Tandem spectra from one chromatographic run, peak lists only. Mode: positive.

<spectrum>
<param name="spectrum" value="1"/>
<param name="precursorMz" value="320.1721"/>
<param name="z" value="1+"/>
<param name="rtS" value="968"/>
<mz>100.048 202.911 175.945 109.033 220.924 235.842 101.054 150.826 167.973 142.925 159.908 156.896 200.930 170.901</mz>
<intensity>1.00 0.43 0.32 0.19 0.18 0.17 0.16 0.15 0.12 0.11 0.10 0.09 0.08 0.08</intensity>
</spectrum>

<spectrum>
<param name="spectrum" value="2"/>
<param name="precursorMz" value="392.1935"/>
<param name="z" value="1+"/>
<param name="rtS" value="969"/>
<mz>100.046 186.950 188.901 146.939 244.990 171.048 220.913 323.346 136.064 216.081 122.952 129.071 118.025 216.115</mz>
<intensity>1.00 0.47 0.42 0.40 0.32 0.31 0.27 0.25 0.24 0.16 0.12 0.10 0.08 0.08</intensity>
</spectrum>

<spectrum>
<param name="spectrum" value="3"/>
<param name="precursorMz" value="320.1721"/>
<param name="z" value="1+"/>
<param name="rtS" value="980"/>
<mz>100.048 152.943 125.050 137.918 202.911 161.050 215.855 186.912 107.087 162.914 200.936 302.013 189.876 141.919</mz>
<intensity>1.00 0.28 0.28 0.22 0.18 0.13 0.10 0.10 0.10 0.09 0.09 0.08 0.05 0.05</intensity>
</spectrum>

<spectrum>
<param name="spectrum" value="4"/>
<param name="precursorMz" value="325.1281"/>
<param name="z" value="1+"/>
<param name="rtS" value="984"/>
<mz>126.010 240.886 160.900 164.825 202.906 146.933 189.925 142.869 200.924 114.983 118.922 126.894 160.945 162.985</mz>
<intensity>1.00 0.43 0.39 0.35 0.29 0.26 0.22 0.18 0.18 0.17 0.11 0.08 0.08 0.07</intensity>
</spectrum>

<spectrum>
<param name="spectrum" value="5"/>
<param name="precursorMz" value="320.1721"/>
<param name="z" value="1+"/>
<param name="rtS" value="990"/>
<mz>100.047 159.040 105.069 168.911 202.908 126.059 202.955 204.138 160.035 220.932 125.068 168.950 135.050 115.133</mz>
<intensity>1.00 0.30 0.25 0.21 0.20 0.14 0.11 0.10 0.07 0.07 0.07 0.06 0.05 0.05</intensity>
</spectrum>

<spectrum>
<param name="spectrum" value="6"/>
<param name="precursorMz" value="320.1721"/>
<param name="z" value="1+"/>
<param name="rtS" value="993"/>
<mz>100.051 100.965 202.909 158.916 128.934 125.070 184.891 101.058 171.066 210.911 250.097 147.998 132.865 168.888</mz>
<intensity>1.00 0.69 0.37 0.36 0.30 0.28 0.24 0.23 0.23 0.18 0.17 0.16 0.14 0.13</intensity>
</spectrum>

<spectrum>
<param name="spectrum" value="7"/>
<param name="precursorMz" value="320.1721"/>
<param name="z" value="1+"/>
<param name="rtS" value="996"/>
<mz>100.048 114.945 140.914 119.046 158.920 217.982 230.985 211.021 184.890 263.920 111.041 160.017 268.900 195.076</mz>
<intensity>1.00 0.29 0.16 0.12 0.09 0.08 0.07 0.06 0.06 0.04 0.03 0.03 0.02 0.02</intensity>
</spectrum>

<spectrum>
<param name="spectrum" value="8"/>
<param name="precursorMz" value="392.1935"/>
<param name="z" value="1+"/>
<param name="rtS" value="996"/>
<mz>100.046 204.929 115.078 334.944 117.077 284.018 300.891 156.911 105.068 103.113 256.845 204.992 136.054 389.944</mz>
<intensity>1.00 0.62 0.41 0.36 0.31 0.29 0.28 0.26 0.22 0.19 0.11 0.09 0.08 0.08</intensity>
</spectrum>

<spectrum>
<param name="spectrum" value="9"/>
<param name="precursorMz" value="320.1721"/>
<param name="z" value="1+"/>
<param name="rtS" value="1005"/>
<mz>100.048 182.924 202.909 134.909 143.088 122.945 184.886 138.112 198.926 189.134 158.085 150.048 126.068 125.060</mz>
<intensity>1.00 0.37 0.35 0.31 0.29 0.25 0.23 0.20 0.15 0.14 0.14 0.13 0.09 0.05</intensity>
</spectrum>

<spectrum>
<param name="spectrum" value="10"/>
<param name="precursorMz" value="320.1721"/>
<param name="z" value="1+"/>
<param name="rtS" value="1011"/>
<mz>202.907 100.046 184.895 125.060 220.920 197.044 128.868 101.065 142.949 235.076 100.083 154.914 196.093 220.963</mz>
<intensity>1.00 0.42 0.42 0.38 0.37 0.26 0.19 0.13 0.12 0.10 0.07 0.07 0.06 0.06</intensity>
</spectrum>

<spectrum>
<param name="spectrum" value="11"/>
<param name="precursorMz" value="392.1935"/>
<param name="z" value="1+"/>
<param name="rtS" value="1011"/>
<mz>100.047 260.909 224.892 198.896 143.038 290.084 291.122 258.932 272.878 152.913 202.916 171.977 208.194 280.877</mz>
<intensity>1.00 0.28 0.15 0.11 0.09 0.08 0.07 0.07 0.06 0.05 0.05 0.05 0.05 0.05</intensity>
</spectrum>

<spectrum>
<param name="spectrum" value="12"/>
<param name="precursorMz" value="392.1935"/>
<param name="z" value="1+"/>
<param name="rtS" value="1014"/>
<mz>100.050 173.051 295.212 186.007 144.961 342.855 271.106 272.849 244.091 110.072 248.126 136.061 137.062 118.017</mz>
<intensity>1.00 0.28 0.24 0.23 0.23 0.15 0.15 0.11 0.10 0.10 0.09 0.08 0.06 0.06</intensity>
</spectrum>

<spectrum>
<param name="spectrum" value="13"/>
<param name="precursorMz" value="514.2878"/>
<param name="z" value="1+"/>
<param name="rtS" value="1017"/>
<mz>100.050 490.228 239.177 117.048 253.150 200.254 101.041 117.076 239.218 100.094 399.189 302.876 273.208 333.828</mz>
<intensity>1.00 0.50 0.36 0.26 0.21 0.17 0.16 0.15 0.13 0.10 0.10 0.08 0.08 0.07</intensity>
</spectrum>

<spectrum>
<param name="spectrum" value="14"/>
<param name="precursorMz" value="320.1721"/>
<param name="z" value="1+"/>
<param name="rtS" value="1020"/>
<mz>100.048 140.913 202.908 184.898 101.048 127.992 238.859 144.909 184.949 224.909 215.015 125.061 240.951 125.087</mz>
<intensity>1.00 0.44 0.23 0.15 0.12 0.11 0.11 0.11 0.10 0.08 0.08 0.07 0.07 0.06</intensity>
</spectrum>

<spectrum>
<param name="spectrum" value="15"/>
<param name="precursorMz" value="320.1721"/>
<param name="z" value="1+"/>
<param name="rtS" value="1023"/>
<mz>100.046 116.917 114.995 184.901 141.996 148.932 198.920 101.049 212.867 125.052 124.955 198.952 111.045 256.789</mz>
<intensity>1.00 0.38 0.38 0.25 0.19 0.17 0.16 0.15 0.13 0.11 0.09 0.09 0.09 0.07</intensity>
</spectrum>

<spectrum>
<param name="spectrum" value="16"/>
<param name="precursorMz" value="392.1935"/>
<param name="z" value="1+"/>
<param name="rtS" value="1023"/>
<mz>100.048 269.063 276.921 358.980 136.061 225.841 159.073 197.088 232.964 240.905 133.165 131.057 100.094 179.077</mz>
<intensity>1.00 0.18 0.17 0.17 0.16 0.13 0.13 0.13 0.09 0.08 0.08 0.07 0.07 0.07</intensity>
</spectrum>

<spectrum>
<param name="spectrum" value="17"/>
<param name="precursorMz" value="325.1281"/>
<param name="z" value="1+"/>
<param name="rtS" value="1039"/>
<mz>202.911 222.012 264.884 136.871 262.871 184.898 164.867 166.115 213.079 176.891 121.071 196.079 205.059 198.932</mz>
<intensity>1.00 0.37 0.33 0.31 0.31 0.31 0.31 0.27 0.25 0.19 0.12 0.09 0.08 0.07</intensity>
</spectrum>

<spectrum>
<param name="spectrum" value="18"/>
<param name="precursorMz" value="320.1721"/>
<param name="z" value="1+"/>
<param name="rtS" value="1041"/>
<mz>100.049 156.018 220.913 171.059 101.043 194.941 152.907 109.064 104.978 111.035 100.969 248.971 202.929 202.907</mz>
<intensity>1.00 0.36 0.29 0.26 0.24 0.19 0.18 0.17 0.16 0.14 0.12 0.10 0.07 0.07</intensity>
</spectrum>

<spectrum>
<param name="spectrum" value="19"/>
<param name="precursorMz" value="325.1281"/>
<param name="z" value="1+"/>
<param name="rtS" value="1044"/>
<mz>162.908 119.049 123.075 179.081 147.949 240.891 220.915 228.880 121.042 122.092 240.957 122.068 121.073 191.112</mz>
<intensity>1.00 0.72 0.45 0.38 0.32 0.32 0.26 0.26 0.18 0.15 0.12 0.11 0.10 0.10</intensity>
</spectrum>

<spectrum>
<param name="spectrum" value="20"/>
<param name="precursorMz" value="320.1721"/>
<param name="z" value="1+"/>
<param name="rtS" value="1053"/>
<mz>100.045 202.913 188.868 151.906 136.931 150.910 125.063 133.080 172.943 200.951 177.852 122.956 220.913 199.078</mz>
<intensity>1.00 0.23 0.22 0.20 0.20 0.16 0.14 0.13 0.12 0.09 0.09 0.08 0.06 0.06</intensity>
</spectrum>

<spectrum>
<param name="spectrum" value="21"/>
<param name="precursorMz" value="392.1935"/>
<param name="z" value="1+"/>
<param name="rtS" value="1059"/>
<mz>100.048 181.097 101.044 216.866 278.988 170.949 266.970 103.123 274.249 101.093 216.904 389.888 346.358 351.931</mz>
<intensity>1.00 0.16 0.13 0.12 0.11 0.08 0.06 0.04 0.03 0.03 0.03 0.03 0.03 0.03</intensity>
</spectrum>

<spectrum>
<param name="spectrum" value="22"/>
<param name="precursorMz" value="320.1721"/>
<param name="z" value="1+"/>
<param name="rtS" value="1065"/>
<mz>100.046 202.903 220.922 101.057 125.060 140.957 140.914 184.898 107.002 120.995 240.845 200.851 148.953 102.067</mz>
<intensity>1.00 0.89 0.70 0.42 0.37 0.29 0.25 0.23 0.16 0.12 0.12 0.10 0.10 0.08</intensity>
</spectrum>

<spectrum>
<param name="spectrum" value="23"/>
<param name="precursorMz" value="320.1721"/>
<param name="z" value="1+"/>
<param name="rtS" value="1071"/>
<mz>100.049 202.907 198.932 110.975 140.956 133.097 191.221 100.087 160.910 146.862 204.104 156.893 202.974 237.919</mz>
<intensity>1.00 0.55 0.31 0.19 0.18 0.17 0.16 0.15 0.13 0.11 0.10 0.10 0.07 0.05</intensity>
</spectrum>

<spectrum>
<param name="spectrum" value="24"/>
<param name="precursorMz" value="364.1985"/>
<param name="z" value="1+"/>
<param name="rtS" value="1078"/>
<mz>100.048 218.931 258.865 218.029 222.123 142.992 159.909 220.917 123.073 268.330 335.283 241.137 227.051 236.051</mz>
<intensity>1.00 0.53 0.36 0.35 0.22 0.19 0.10 0.08 0.08 0.06 0.06 0.06 0.05 0.05</intensity>
</spectrum>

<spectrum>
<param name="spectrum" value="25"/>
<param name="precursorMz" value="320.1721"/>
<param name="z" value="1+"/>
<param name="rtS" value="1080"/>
<mz>100.047 118.916 215.863 120.078 233.050 293.171 220.918 106.073 103.875 125.061 132.895 142.117 135.861 117.933</mz>
<intensity>1.00 0.37 0.26 0.16 0.15 0.14 0.09 0.09 0.06 0.06 0.05 0.05 0.05 0.04</intensity>
</spectrum>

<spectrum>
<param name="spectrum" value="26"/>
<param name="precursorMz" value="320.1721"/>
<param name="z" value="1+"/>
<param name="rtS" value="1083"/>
<mz>100.046 202.903 130.077 130.995 154.897 160.954 203.070 203.022 132.881 125.058 292.864 215.248 184.071 163.930</mz>
<intensity>1.00 0.52 0.34 0.29 0.23 0.23 0.18 0.15 0.14 0.14 0.14 0.12 0.10 0.09</intensity>
</spectrum>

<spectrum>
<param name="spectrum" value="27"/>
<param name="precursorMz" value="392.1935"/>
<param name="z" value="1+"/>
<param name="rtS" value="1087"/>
<mz>100.049 271.832 215.861 237.126 148.949 136.933 119.111 188.867 156.129 208.937 119.076 256.298 174.064 270.119</mz>
<intensity>1.00 0.56 0.53 0.34 0.32 0.21 0.19 0.18 0.16 0.16 0.12 0.12 0.12 0.11</intensity>
</spectrum>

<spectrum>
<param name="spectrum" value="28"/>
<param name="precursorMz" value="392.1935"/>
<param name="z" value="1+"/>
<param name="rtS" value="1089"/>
<mz>100.047 184.930 290.802 152.046 101.052 124.071 135.078 312.821 100.111 262.072 171.076 286.798 376.697 357.710</mz>
<intensity>1.00 0.41 0.25 0.21 0.21 0.17 0.15 0.14 0.11 0.09 0.07 0.07 0.06 0.06</intensity>
</spectrum>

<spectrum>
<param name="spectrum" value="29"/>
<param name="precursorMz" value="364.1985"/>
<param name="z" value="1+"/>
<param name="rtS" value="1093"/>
<mz>121.096 159.113 169.094 122.107 125.066 236.978 153.018 169.966 214.878 202.906 138.089 122.981 276.846 235.876</mz>
<intensity>1.00 0.78 0.49 0.47 0.26 0.25 0.21 0.21 0.19 0.16 0.12 0.11 0.10 0.09</intensity>
</spectrum>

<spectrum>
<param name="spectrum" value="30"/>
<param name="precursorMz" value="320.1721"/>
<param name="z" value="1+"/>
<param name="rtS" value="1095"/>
<mz>202.907 125.061 101.046 148.107 109.062 100.050 156.888 116.984 198.940 126.063 160.928 146.924 154.993 254.128</mz>
<intensity>1.00 0.35 0.33 0.30 0.27 0.24 0.16 0.16 0.16 0.15 0.14 0.11 0.08 0.05</intensity>
</spectrum>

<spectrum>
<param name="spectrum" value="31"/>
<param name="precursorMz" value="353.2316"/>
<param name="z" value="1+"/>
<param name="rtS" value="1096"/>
<mz>167.083 119.083 243.880 171.110 163.053 150.099 282.883 243.115 126.031 167.175 179.180 164.879 202.900 235.144</mz>
<intensity>1.00 0.45 0.44 0.35 0.23 0.19 0.18 0.13 0.12 0.12 0.11 0.10 0.10 0.08</intensity>
</spectrum>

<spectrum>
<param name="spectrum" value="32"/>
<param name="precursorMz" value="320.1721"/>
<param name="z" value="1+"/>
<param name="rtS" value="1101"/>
<mz>100.051 156.892 202.913 164.996 220.916 172.930 107.074 127.913 105.952 123.081 182.921 184.906 105.986 265.718</mz>
<intensity>1.00 0.30 0.24 0.23 0.22 0.20 0.20 0.20 0.19 0.12 0.10 0.08 0.07 0.05</intensity>
</spectrum>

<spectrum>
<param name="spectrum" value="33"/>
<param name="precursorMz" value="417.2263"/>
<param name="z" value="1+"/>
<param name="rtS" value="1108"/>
<mz>280.877 319.164 178.946 323.657 211.020 259.778 263.158 212.011 133.906 413.462 263.780 336.804 330.364</mz>
<intensity>1.00 0.97 0.40 0.31 0.22 0.20 0.20 0.17 0.17 0.14 0.14 0.14 0.14</intensity>
</spectrum>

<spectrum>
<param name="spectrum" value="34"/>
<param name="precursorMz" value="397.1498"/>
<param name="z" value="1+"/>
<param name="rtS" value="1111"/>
<mz>238.890 187.070 296.861 357.220 127.081 162.883 382.151 295.769 270.103 146.962 128.900 185.997 166.917 297.947</mz>
<intensity>1.00 0.41 0.39 0.34 0.31 0.20 0.10 0.08 0.08 0.06 0.06 0.06 0.05 0.05</intensity>
</spectrum>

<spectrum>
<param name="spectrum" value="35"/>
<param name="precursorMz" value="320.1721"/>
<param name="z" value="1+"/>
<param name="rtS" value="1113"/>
<mz>144.925 125.058 202.893 100.052 184.904 180.914 152.947 197.856 200.926 114.903 101.058 124.960 105.075 210.846</mz>
<intensity>1.00 0.64 0.60 0.53 0.28 0.19 0.18 0.15 0.15 0.14 0.12 0.10 0.10 0.09</intensity>
</spectrum>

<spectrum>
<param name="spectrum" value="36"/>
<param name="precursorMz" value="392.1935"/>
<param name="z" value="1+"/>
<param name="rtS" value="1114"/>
<mz>100.048 183.049 117.036 103.953 136.057 205.056 111.076 197.097 195.082 130.084 191.905 214.869 179.090 205.172</mz>
<intensity>1.00 0.48 0.40 0.36 0.33 0.17 0.16 0.13 0.13 0.13 0.08 0.08 0.07 0.05</intensity>
</spectrum>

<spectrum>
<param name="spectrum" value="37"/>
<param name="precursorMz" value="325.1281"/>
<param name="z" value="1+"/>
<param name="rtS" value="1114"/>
<mz>202.910 221.094 214.997 147.900 246.877 223.217 105.072 212.885 184.905 232.900 129.939 147.927 196.924 121.029</mz>
<intensity>1.00 0.26 0.23 0.19 0.16 0.16 0.14 0.13 0.12 0.10 0.10 0.09 0.08 0.07</intensity>
</spectrum>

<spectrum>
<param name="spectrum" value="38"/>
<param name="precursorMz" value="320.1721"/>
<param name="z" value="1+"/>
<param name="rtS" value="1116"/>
<mz>100.050 140.950 140.920 105.068 107.079 200.898 202.908 121.062 220.916 123.080 161.014 176.874 143.033 199.247</mz>
<intensity>1.00 0.74 0.50 0.49 0.46 0.46 0.42 0.32 0.31 0.23 0.17 0.17 0.14 0.10</intensity>
</spectrum>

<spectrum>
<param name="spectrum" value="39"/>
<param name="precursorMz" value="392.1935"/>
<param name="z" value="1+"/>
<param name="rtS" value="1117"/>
<mz>100.048 113.058 101.046 274.831 228.971 181.100 165.080 214.854 181.142 242.827 126.939 137.900 117.074 134.894</mz>
<intensity>1.00 0.49 0.44 0.31 0.25 0.25 0.21 0.18 0.16 0.13 0.12 0.12 0.11 0.10</intensity>
</spectrum>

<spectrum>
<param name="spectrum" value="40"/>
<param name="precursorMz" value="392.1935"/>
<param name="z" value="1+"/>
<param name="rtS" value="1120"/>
<mz>100.048 153.856 232.867 254.857 107.049 198.929 377.466 154.007 264.832 202.077 100.094 309.261 178.040 191.041</mz>
<intensity>1.00 0.87 0.50 0.30 0.23 0.23 0.16 0.11 0.09 0.09 0.08 0.08 0.08 0.08</intensity>
</spectrum>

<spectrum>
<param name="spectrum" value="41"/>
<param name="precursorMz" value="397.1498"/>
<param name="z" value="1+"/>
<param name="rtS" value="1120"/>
<mz>258.794 258.985 282.781 155.083 111.040 258.889 184.178 123.039 271.101 149.110 259.115 280.882 110.951 282.849</mz>
<intensity>1.00 0.20 0.15 0.13 0.11 0.10 0.10 0.10 0.09 0.07 0.06 0.05 0.04 0.03</intensity>
</spectrum>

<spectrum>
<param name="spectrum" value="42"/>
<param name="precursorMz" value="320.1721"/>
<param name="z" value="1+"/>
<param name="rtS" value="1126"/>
<mz>100.048 161.094 185.019 219.097 194.993 172.939 202.924 147.903 109.030 174.903 184.902 118.917 159.128 185.062</mz>
<intensity>1.00 0.49 0.27 0.25 0.22 0.17 0.17 0.16 0.13 0.12 0.12 0.10 0.07 0.06</intensity>
</spectrum>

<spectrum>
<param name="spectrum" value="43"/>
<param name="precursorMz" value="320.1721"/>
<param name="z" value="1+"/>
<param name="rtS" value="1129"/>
<mz>100.049 202.912 122.942 170.110 110.967 215.091 125.064 123.051 159.913 110.999 173.098 195.114 198.927 263.804</mz>
<intensity>1.00 0.83 0.58 0.53 0.37 0.27 0.24 0.24 0.15 0.10 0.09 0.09 0.08 0.08</intensity>
</spectrum>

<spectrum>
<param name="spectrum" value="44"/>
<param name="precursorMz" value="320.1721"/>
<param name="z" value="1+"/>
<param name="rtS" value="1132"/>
<mz>218.252 100.048 189.926 112.898 116.917 125.057 120.951 151.022 174.872 128.942 159.894 168.905 293.183 306.776</mz>
<intensity>1.00 0.68 0.24 0.20 0.16 0.15 0.10 0.10 0.08 0.07 0.06 0.04 0.03 0.03</intensity>
</spectrum>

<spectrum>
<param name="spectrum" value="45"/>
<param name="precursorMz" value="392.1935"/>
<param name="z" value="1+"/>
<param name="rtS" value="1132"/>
<mz>100.048 148.104 135.091 157.105 202.928 302.176 224.021 160.125 100.120 219.748 112.055 240.951 146.809 378.455</mz>
<intensity>1.00 0.36 0.31 0.24 0.16 0.15 0.12 0.08 0.07 0.05 0.04 0.04 0.04 0.04</intensity>
</spectrum>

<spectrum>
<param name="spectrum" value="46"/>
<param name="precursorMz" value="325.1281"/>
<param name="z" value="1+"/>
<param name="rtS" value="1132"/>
<mz>136.875 128.872 223.878 117.053 123.079 154.867 141.066 202.913 220.917 198.854 178.075 155.031 160.115 199.047</mz>
<intensity>1.00 0.29 0.27 0.25 0.24 0.21 0.19 0.19 0.17 0.15 0.14 0.13 0.10 0.08</intensity>
</spectrum>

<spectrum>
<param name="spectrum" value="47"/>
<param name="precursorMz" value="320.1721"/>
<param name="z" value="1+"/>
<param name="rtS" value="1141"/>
<mz>140.098 202.907 292.185 184.907 112.900 169.052 125.073 101.049 220.919 100.060 158.921 202.949 205.084 184.943</mz>
<intensity>1.00 0.33 0.31 0.21 0.17 0.17 0.17 0.14 0.12 0.12 0.09 0.08 0.07 0.06</intensity>
</spectrum>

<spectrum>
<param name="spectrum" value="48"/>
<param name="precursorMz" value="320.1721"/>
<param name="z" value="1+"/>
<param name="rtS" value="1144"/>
<mz>148.959 100.046 127.054 118.918 184.881 158.911 124.074 129.021 110.072 220.924 279.029 100.077 118.951 316.233</mz>
<intensity>1.00 0.51 0.43 0.35 0.32 0.25 0.25 0.20 0.16 0.16 0.12 0.12 0.09 0.08</intensity>
</spectrum>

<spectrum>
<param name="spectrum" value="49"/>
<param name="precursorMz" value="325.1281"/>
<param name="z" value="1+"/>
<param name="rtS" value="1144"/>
<mz>135.040 108.974 112.032 178.070 133.094 152.957 202.914 211.896 286.788 140.965 218.936 262.888 203.031 249.130</mz>
<intensity>1.00 0.96 0.77 0.69 0.67 0.65 0.58 0.42 0.30 0.24 0.23 0.12 0.11 0.10</intensity>
</spectrum>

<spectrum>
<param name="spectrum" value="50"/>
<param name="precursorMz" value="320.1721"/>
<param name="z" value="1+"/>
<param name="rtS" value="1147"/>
<mz>100.049 100.932 108.054 135.076 202.902 138.020 220.925 158.926 240.073 141.916 257.076 200.911 138.112 115.927</mz>
<intensity>1.00 0.17 0.16 0.14 0.11 0.11 0.09 0.08 0.06 0.06 0.05 0.02 0.02 0.02</intensity>
</spectrum>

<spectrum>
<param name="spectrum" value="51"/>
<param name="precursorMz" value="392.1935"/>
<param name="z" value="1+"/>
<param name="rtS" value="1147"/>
<mz>157.105 270.842 218.890 100.050 138.050 117.061 232.868 107.083 188.852 218.096 214.070 232.086 380.749 250.237</mz>
<intensity>1.00 0.22 0.21 0.21 0.21 0.17 0.14 0.14 0.10 0.09 0.09 0.07 0.07 0.06</intensity>
</spectrum>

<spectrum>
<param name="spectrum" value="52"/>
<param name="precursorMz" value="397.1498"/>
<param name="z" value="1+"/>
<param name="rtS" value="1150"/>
<mz>214.862 260.837 354.788 135.112 158.915 325.748 334.963 123.054 146.019 372.102 336.038 181.973 292.195 179.081</mz>
<intensity>1.00 0.41 0.29 0.24 0.23 0.12 0.12 0.12 0.11 0.09 0.08 0.07 0.07 0.07</intensity>
</spectrum>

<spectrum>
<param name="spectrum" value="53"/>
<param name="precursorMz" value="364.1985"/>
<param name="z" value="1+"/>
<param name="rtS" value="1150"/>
<mz>220.911 143.034 100.046 228.109 201.947 101.050 217.090 156.892 115.961 225.008 205.052 143.176 221.085 119.129</mz>
<intensity>1.00 0.68 0.53 0.25 0.17 0.14 0.13 0.12 0.12 0.09 0.08 0.07 0.06 0.06</intensity>
</spectrum>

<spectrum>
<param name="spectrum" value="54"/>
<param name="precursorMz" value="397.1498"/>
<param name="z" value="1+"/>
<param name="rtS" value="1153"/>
<mz>325.111 186.087 111.992 172.942 278.883 190.940 288.225 247.085 239.197 123.067 168.972 330.299 128.081 248.800</mz>
<intensity>1.00 0.85 0.80 0.46 0.42 0.27 0.24 0.24 0.22 0.22 0.21 0.18 0.18 0.18</intensity>
</spectrum>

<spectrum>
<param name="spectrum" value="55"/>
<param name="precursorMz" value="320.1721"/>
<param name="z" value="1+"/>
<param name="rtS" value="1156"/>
<mz>100.049 123.958 202.908 129.027 160.905 144.086 176.973 192.972 221.916 126.072 220.914 104.085 215.165 125.060</mz>
<intensity>1.00 0.37 0.35 0.26 0.20 0.19 0.18 0.11 0.08 0.07 0.05 0.04 0.04 0.04</intensity>
</spectrum>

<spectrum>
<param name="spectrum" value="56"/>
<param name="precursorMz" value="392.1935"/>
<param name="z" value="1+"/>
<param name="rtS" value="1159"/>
<mz>100.048 220.925 207.076 232.867 240.970 254.843 107.046 217.809 322.134 333.315 372.863 331.374 389.266 134.097</mz>
<intensity>1.00 0.43 0.36 0.27 0.25 0.14 0.11 0.07 0.07 0.07 0.06 0.06 0.06 0.05</intensity>
</spectrum>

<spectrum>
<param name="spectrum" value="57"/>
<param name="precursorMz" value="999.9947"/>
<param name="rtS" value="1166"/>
<mz>926.438 928.252 968.494 666.025 399.123 523.166 803.078 804.486 737.569 666.127 899.800 207.872 326.184 431.725</mz>
<intensity>1.00 0.46 0.44 0.39 0.19 0.16 0.13 0.13 0.13 0.08 0.07 0.07 0.07 0.06</intensity>
</spectrum>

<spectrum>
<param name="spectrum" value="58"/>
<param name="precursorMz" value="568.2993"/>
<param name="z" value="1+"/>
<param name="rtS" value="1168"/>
<mz>161.079 235.097 169.131 355.134 211.054 155.115 129.100 335.116 133.081 444.213 310.130 372.884 219.081 234.229</mz>
<intensity>1.00 0.36 0.30 0.25 0.22 0.22 0.21 0.19 0.16 0.15 0.15 0.14 0.12 0.11</intensity>
</spectrum>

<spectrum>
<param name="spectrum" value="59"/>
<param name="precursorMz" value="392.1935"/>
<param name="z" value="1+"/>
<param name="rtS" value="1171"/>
<mz>100.049 246.826 176.074 123.076 195.111 108.046 286.780 239.875 260.868 213.068 133.109 253.140 262.150 100.983</mz>
<intensity>1.00 0.19 0.16 0.13 0.12 0.12 0.10 0.07 0.07 0.05 0.04 0.04 0.04 0.03</intensity>
</spectrum>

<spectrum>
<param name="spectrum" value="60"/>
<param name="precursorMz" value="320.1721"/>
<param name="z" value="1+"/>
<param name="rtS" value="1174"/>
<mz>100.045 118.911 202.920 101.045 187.059 246.150 129.043 246.180 216.089 246.112 298.273 118.990 177.119 126.944</mz>
<intensity>1.00 0.22 0.16 0.08 0.07 0.05 0.05 0.05 0.04 0.04 0.04 0.02 0.02 0.02</intensity>
</spectrum>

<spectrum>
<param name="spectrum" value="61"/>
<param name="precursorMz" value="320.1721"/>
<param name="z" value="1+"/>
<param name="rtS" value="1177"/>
<mz>100.049 202.910 228.879 106.029 134.962 196.868 193.860 221.841 112.970 130.935 194.014 101.048 176.886 272.148</mz>
<intensity>1.00 0.47 0.37 0.27 0.27 0.26 0.21 0.15 0.13 0.12 0.07 0.06 0.06 0.06</intensity>
</spectrum>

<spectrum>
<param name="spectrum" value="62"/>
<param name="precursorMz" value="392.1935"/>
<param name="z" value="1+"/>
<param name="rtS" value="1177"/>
<mz>100.050 192.852 274.837 140.915 130.075 149.922 212.927 247.871 184.023 161.096 205.043 100.100 323.970 231.843</mz>
<intensity>1.00 0.50 0.33 0.29 0.28 0.26 0.24 0.21 0.19 0.17 0.17 0.13 0.11 0.09</intensity>
</spectrum>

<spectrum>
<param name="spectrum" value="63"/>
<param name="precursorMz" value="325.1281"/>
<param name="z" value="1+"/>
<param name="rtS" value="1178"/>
<mz>202.910 221.874 194.881 160.980 113.061 187.872 112.052 215.039 168.959 181.851 295.344 171.007 208.985 224.037</mz>
<intensity>1.00 0.41 0.37 0.26 0.25 0.23 0.16 0.11 0.09 0.09 0.09 0.08 0.07 0.07</intensity>
</spectrum>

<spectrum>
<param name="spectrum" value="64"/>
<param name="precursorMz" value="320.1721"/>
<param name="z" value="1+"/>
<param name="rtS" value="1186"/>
<mz>100.048 202.909 125.058 133.060 120.079 183.927 126.070 100.919 125.098 113.892 236.102 131.933 190.166 316.701</mz>
<intensity>1.00 0.50 0.43 0.26 0.24 0.20 0.08 0.06 0.04 0.04 0.04 0.04 0.04 0.04</intensity>
</spectrum>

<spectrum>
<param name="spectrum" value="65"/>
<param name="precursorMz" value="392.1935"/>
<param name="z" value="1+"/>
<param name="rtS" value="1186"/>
<mz>100.051 206.068 117.054 314.147 145.102 115.971 186.930 214.853 101.047 107.056 145.140 239.921 206.112 307.297</mz>
<intensity>1.00 0.15 0.11 0.10 0.07 0.05 0.05 0.04 0.04 0.04 0.03 0.03 0.02 0.02</intensity>
</spectrum>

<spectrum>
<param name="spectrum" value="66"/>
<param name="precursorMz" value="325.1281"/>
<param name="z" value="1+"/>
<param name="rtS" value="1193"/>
<mz>220.879 122.989 204.910 148.942 262.853 157.018 221.874 148.983 129.082 264.128 255.155 221.913 312.325 166.791</mz>
<intensity>1.00 0.66 0.62 0.60 0.32 0.30 0.23 0.22 0.22 0.21 0.15 0.10 0.09 0.08</intensity>
</spectrum>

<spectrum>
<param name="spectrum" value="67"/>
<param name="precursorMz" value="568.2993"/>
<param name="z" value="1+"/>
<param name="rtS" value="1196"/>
<mz>100.047 100.077 113.023 364.831 400.070 488.136 404.785 451.161 451.200 320.249 125.067 372.924 367.982 294.145</mz>
<intensity>1.00 0.46 0.33 0.31 0.24 0.23 0.22 0.19 0.15 0.11 0.11 0.10 0.07 0.06</intensity>
</spectrum>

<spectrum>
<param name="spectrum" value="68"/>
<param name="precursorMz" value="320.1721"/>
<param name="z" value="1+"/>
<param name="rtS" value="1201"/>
<mz>100.048 202.906 190.022 129.886 181.845 200.929 262.893 126.951 140.960 220.930 101.116 140.992 107.096 183.918</mz>
<intensity>1.00 0.39 0.22 0.17 0.16 0.16 0.13 0.11 0.10 0.07 0.07 0.06 0.06 0.05</intensity>
</spectrum>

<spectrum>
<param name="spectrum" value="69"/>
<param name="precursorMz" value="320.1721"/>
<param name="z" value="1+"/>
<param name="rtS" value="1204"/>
<mz>100.045 202.905 125.025 182.925 140.953 121.959 125.054 200.900 249.107 127.070 184.893 134.899 149.018 149.131</mz>
<intensity>1.00 0.91 0.69 0.67 0.53 0.45 0.41 0.39 0.38 0.34 0.34 0.34 0.33 0.27</intensity>
</spectrum>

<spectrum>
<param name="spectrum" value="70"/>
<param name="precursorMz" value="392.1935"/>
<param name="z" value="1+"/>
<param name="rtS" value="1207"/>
<mz>100.048 147.112 136.068 138.058 129.047 291.847 120.082 232.860 224.895 252.896 193.090 147.177 112.064 287.041</mz>
<intensity>1.00 0.43 0.41 0.34 0.25 0.21 0.13 0.12 0.10 0.07 0.06 0.06 0.04 0.04</intensity>
</spectrum>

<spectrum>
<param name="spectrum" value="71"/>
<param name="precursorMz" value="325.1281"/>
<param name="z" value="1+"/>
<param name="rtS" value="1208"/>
<mz>202.905 175.079 121.093 196.912 200.911 176.885 220.921 146.940 139.070 128.867 140.951 210.981 245.880 194.878</mz>
<intensity>1.00 0.80 0.52 0.40 0.38 0.36 0.35 0.31 0.29 0.22 0.21 0.21 0.20 0.19</intensity>
</spectrum>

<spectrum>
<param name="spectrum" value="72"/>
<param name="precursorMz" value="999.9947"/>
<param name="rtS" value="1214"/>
<mz>335.022 603.007 129.110 814.413 554.205 659.354 603.072 558.494 316.814 335.243 533.103 771.340 390.046 444.835</mz>
<intensity>1.00 0.25 0.20 0.16 0.10 0.09 0.09 0.08 0.06 0.05 0.04 0.04 0.04 0.04</intensity>
</spectrum>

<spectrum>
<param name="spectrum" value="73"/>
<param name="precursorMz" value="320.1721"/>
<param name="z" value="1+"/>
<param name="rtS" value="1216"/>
<mz>100.047 152.897 202.907 116.916 180.966 204.919 198.927 100.860 156.959 116.954 109.061 100.093 164.009 167.070</mz>
<intensity>1.00 0.54 0.50 0.40 0.32 0.20 0.15 0.15 0.10 0.10 0.09 0.09 0.08 0.07</intensity>
</spectrum>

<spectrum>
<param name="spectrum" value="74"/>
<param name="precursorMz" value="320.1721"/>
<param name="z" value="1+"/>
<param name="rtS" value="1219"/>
<mz>100.048 140.958 184.894 148.902 220.922 141.962 198.949 111.000 202.910 154.984 125.058 155.002 123.148 204.895</mz>
<intensity>1.00 0.38 0.33 0.26 0.18 0.18 0.16 0.13 0.12 0.10 0.10 0.08 0.06 0.06</intensity>
</spectrum>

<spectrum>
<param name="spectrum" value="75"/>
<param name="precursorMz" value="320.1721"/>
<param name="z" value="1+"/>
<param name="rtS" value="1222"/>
<mz>100.047 112.964 202.906 161.890 280.170 101.054 131.029 174.929 209.872 119.980 140.911 130.860 182.981 113.016</mz>
<intensity>1.00 0.56 0.44 0.34 0.31 0.29 0.29 0.23 0.21 0.15 0.11 0.07 0.07 0.07</intensity>
</spectrum>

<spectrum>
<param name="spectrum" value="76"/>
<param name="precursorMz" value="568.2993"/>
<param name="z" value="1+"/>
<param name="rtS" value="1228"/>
<mz>100.046 125.058 236.867 298.036 309.139 264.143 178.846 226.753 174.924 352.952 399.463 408.391 415.502 456.135</mz>
<intensity>1.00 0.50 0.17 0.10 0.09 0.06 0.05 0.05 0.05 0.05 0.05 0.05 0.05 0.05</intensity>
</spectrum>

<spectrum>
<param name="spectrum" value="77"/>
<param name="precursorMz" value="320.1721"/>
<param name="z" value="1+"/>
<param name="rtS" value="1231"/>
<mz>202.913 125.058 171.060 160.108 133.103 129.010 246.080 128.088 180.095 100.050 214.867 161.015 215.862 102.059</mz>
<intensity>1.00 0.70 0.45 0.29 0.25 0.22 0.19 0.11 0.11 0.11 0.10 0.09 0.07 0.07</intensity>
</spectrum>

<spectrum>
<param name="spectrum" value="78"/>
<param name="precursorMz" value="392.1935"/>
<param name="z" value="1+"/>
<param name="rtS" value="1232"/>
<mz>100.049 127.860 302.796 205.081 220.914 216.891 269.793 100.117 250.888 136.073 244.861 129.876 205.124 184.103</mz>
<intensity>1.00 0.37 0.26 0.18 0.16 0.13 0.08 0.06 0.06 0.06 0.05 0.05 0.05 0.04</intensity>
</spectrum>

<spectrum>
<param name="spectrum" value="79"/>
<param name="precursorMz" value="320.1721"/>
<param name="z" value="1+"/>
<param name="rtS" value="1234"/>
<mz>100.048 136.927 181.944 216.874 186.914 135.908 220.908 220.863 109.063 126.060 151.070 202.909 115.948 166.836</mz>
<intensity>1.00 0.29 0.24 0.17 0.14 0.11 0.08 0.08 0.08 0.08 0.06 0.05 0.04 0.04</intensity>
</spectrum>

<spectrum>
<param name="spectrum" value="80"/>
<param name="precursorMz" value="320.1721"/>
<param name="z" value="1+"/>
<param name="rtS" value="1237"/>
<mz>101.047 125.060 146.101 100.052 184.888 159.079 131.015 162.949 202.902 122.921 112.989 171.063 200.063 202.943</mz>
<intensity>1.00 0.93 0.38 0.37 0.37 0.31 0.27 0.22 0.19 0.19 0.15 0.10 0.09 0.09</intensity>
</spectrum>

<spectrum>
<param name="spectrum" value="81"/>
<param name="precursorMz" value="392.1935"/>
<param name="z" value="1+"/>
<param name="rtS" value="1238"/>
<mz>100.046 292.849 115.001 200.855 199.099 245.952 362.826 388.213 313.722 159.840 332.062 275.034 103.945 330.936</mz>
<intensity>1.00 0.33 0.26 0.24 0.17 0.11 0.07 0.06 0.05 0.05 0.05 0.03 0.03 0.03</intensity>
</spectrum>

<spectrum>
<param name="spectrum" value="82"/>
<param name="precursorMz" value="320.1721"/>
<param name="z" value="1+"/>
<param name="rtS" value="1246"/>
<mz>100.047 125.062 202.905 112.897 126.065 220.920 161.055 123.080 137.032 198.975 144.085 125.029 142.066 140.957</mz>
<intensity>1.00 0.64 0.53 0.44 0.36 0.35 0.32 0.28 0.26 0.21 0.21 0.21 0.20 0.13</intensity>
</spectrum>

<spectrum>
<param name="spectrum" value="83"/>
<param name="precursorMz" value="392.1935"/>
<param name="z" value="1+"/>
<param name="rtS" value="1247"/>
<mz>232.864 198.882 100.050 219.052 127.984 107.047 128.013 224.867 286.899 224.912 358.870 195.108 306.925 299.054</mz>
<intensity>1.00 0.57 0.39 0.32 0.30 0.21 0.18 0.14 0.11 0.08 0.08 0.05 0.05 0.05</intensity>
</spectrum>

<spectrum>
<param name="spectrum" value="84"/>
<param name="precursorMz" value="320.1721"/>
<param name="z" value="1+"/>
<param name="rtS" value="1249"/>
<mz>100.048 101.056 142.079 162.902 264.176 125.063 129.019 130.934 172.934 144.916 220.920 256.823 149.132 184.897</mz>
<intensity>1.00 0.42 0.37 0.33 0.33 0.32 0.31 0.29 0.27 0.26 0.24 0.21 0.20 0.16</intensity>
</spectrum>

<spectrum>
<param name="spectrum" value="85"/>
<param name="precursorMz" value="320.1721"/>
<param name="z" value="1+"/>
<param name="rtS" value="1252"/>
<mz>100.047 202.909 103.055 248.075 125.053 123.077 101.046 176.956 158.950 145.018 176.997 200.927 141.940 112.890</mz>
<intensity>1.00 0.30 0.27 0.25 0.24 0.12 0.11 0.11 0.10 0.08 0.08 0.07 0.06 0.05</intensity>
</spectrum>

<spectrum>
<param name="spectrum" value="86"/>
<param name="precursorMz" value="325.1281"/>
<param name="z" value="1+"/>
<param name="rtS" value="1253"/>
<mz>220.908 153.023 202.903 130.870 116.962 168.091 232.893 156.084 175.069 176.893 188.902 178.948 185.095 140.065</mz>
<intensity>1.00 0.72 0.61 0.57 0.45 0.41 0.24 0.20 0.19 0.19 0.19 0.16 0.15 0.13</intensity>
</spectrum>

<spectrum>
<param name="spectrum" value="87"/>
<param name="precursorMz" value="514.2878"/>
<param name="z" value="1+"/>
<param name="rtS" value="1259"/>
<mz>354.829 263.106 321.745 510.767 100.043 302.865 100.100 294.892 332.344 256.986 387.873 183.809 510.842 257.027</mz>
<intensity>1.00 0.17 0.14 0.09 0.08 0.06 0.06 0.06 0.05 0.05 0.05 0.05 0.05 0.05</intensity>
</spectrum>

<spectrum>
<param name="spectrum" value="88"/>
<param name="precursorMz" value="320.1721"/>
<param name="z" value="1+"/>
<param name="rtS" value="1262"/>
<mz>100.049 153.049 238.869 153.920 101.066 134.026 112.898 173.048 202.912 182.908 140.964 197.853 114.954 177.048</mz>
<intensity>1.00 0.56 0.32 0.26 0.26 0.26 0.19 0.18 0.18 0.17 0.14 0.13 0.11 0.10</intensity>
</spectrum>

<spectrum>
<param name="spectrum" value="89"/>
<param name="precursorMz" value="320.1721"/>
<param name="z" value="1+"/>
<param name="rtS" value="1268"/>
<mz>100.048 220.917 202.906 201.091 160.925 120.959 128.946 100.119 125.060 107.088 134.897 129.012 202.939 258.758</mz>
<intensity>1.00 0.24 0.20 0.18 0.17 0.16 0.14 0.12 0.10 0.10 0.09 0.09 0.08 0.07</intensity>
</spectrum>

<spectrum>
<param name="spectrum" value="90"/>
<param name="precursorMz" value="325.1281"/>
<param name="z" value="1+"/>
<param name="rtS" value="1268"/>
<mz>162.905 202.913 134.961 168.907 110.979 173.931 220.924 164.889 165.875 264.887 128.957 310.981 266.175 135.042</mz>
<intensity>1.00 0.79 0.78 0.35 0.26 0.26 0.23 0.23 0.23 0.17 0.12 0.11 0.09 0.08</intensity>
</spectrum>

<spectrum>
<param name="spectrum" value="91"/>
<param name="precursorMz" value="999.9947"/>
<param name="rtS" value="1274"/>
<mz>920.804 967.503 649.251 872.186 460.158 513.064 810.197 921.020 771.503 921.166 649.369 135.135 460.212 626.009</mz>
<intensity>1.00 0.27 0.17 0.14 0.10 0.09 0.07 0.07 0.04 0.04 0.04 0.03 0.03 0.03</intensity>
</spectrum>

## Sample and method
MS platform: 6530 QTOF
This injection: run type: blank
Dataset: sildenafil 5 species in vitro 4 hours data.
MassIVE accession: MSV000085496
